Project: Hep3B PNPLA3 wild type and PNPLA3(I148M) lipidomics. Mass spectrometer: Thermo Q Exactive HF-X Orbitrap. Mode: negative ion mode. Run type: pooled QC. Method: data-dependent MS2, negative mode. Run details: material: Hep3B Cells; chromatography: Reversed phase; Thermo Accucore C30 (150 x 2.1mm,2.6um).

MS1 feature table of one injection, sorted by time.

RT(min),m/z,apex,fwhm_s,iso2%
2.64,437.2462,1.5e4,3,-
2.65,520.2655,3.7e4,6,-
2.65,244.0011,1.8e4,7,-
2.65,214.6208,3.9e4,2,-
2.65,321.2102,2.3e4,5,-
2.65,260.9161,1.5e4,12,-
2.65,372.9012,1.5e4,7,-
2.65,262.9759,1.4e4,2,-
2.65,207.9307,3.4e4,7,-
2.65,293.0065,1.9e4,6,-
2.65,336.8586,1.9e4,5,-
2.66,230.9858,3.0e4,10,-
2.66,293.1759,2.2e4,7,-
2.66,515.2622,1.8e4,4,-
2.68,447.2750,2.1e4,5,-
2.68,214.6243,3.5e4,2,-
2.69,214.1345,1.4e4,4,-
2.69,308.9977,1.9e4,7,-
2.69,373.2593,1.8e4,5,-
2.69,219.0302,2.3e4,21,-
2.69,540.3067,1.5e4,2,-
2.70,515.3750,1.7e4,4,-
2.70,491.2626,2.2e4,12,-
2.70,441.2469,1.7e4,9,-
2.70,576.3986,1.9e4,5,-
2.71,634.3338,2.0e4,9,-
2.71,777.3529,1.7e4,6,-
2.71,641.3777,7.5e4,5,-
2.71,326.9034,2.9e4,23,-
2.71,239.9898,1.9e4,8,-
2.71,839.3236,1.9e4,2,-
2.71,209.0038,1.9e4,18,-
2.71,413.2460,1.7e4,2,-
2.72,330.9998,2.1e4,2,-
2.72,206.9881,2.1e4,11,-
2.72,226.9654,2.0e4,4,-
2.72,259.0010,1.6e4,3,-
2.72,288.9363,1.5e4,18,-
2.72,336.8585,1.5e4,2,-
2.72,574.3671,1.8e4,1,-
2.73,302.8326,1.6e4,3,-
2.73,226.9781,4.0e4,17,-
2.73,709.3659,3.4e4,4,-
2.73,294.9822,2.7e4,5,-
2.73,339.1996,2.3e4,14,-
2.73,328.9035,1.7e4,12,-
2.73,238.9287,1.6e4,6,-
2.73,572.3841,1.2e5,8,-
2.73,224.9129,2.2e4,15,-
2.73,507.3283,2.2e4,8,-
2.73,233.9301,1.5e4,1,-
2.73,234.1576,1.4e4,5,-
2.73,512.3626,2.7e4,2,-
2.73,214.1346,1.4e4,1,-
2.74,1165.9873,1.8e4,14,-
2.75,506.3250,6.0e4,10,-
2.75,212.9987,4.6e4,23,-
2.75,219.9835,2.2e4,19,-
2.76,621.3127,1.8e4,5,-
2.76,302.8296,1.7e4,8,-
2.76,231.0057,1.4e4,6,-
2.78,553.3252,3.5e4,4,-
2.78,214.6309,3.1e4,1,-
2.78,320.8860,2.7e4,3,-
2.78,478.2736,1.5e4,2,-
2.78,484.3313,5.4e4,5,-
2.79,487.3438,3.2e4,5,-
2.80,212.8814,1.7e4,23,-
2.80,299.9189,1.4e4,4,-
2.80,214.6250,3.1e4,6,-
2.80,1265.9813,1.6e4,4,-
2.81,546.2814,2.3e4,6,-
2.81,1065.9944,1.5e4,8,-
2.81,258.9159,3.4e4,6,-
2.82,480.2997,1.9e4,4,-
2.85,423.2752,2.3e4,9,-
2.92,387.1563,1.5e4,10,-
3.04,524.3359,1.6e4,11,-
3.10,436.2836,1.6e4,6,-
3.13,599.3206,3.4e4,4,-
3.15,526.3518,1.6e4,10,-
3.20,554.3464,5.5e4,9,-
3.23,555.3499,1.7e4,9,-
3.25,451.3067,2.3e4,5,-
3.29,466.2939,2.9e4,6,-
3.50,327.2330,3.2e4,7,-
3.65,508.3409,1.5e4,8,-
3.67,253.2172,1.8e4,11,-
3.80,694.4305,1.7e4,19,-
3.80,303.2330,2.7e4,7,-
3.83,211.1343,1.6e4,1,-
3.84,365.2464,1.4e4,6,-
3.85,443.2626,1.6e4,6,-
3.85,375.2753,2.1e4,6,-
3.86,720.4463,1.4e4,7,-
3.93,294.9531,1.7e4,6,-
3.94,231.0058,1.6e4,4,-
3.95,214.1345,1.5e4,9,-
3.95,705.3402,1.5e4,3,-
3.96,394.8909,2.6e4,21,-
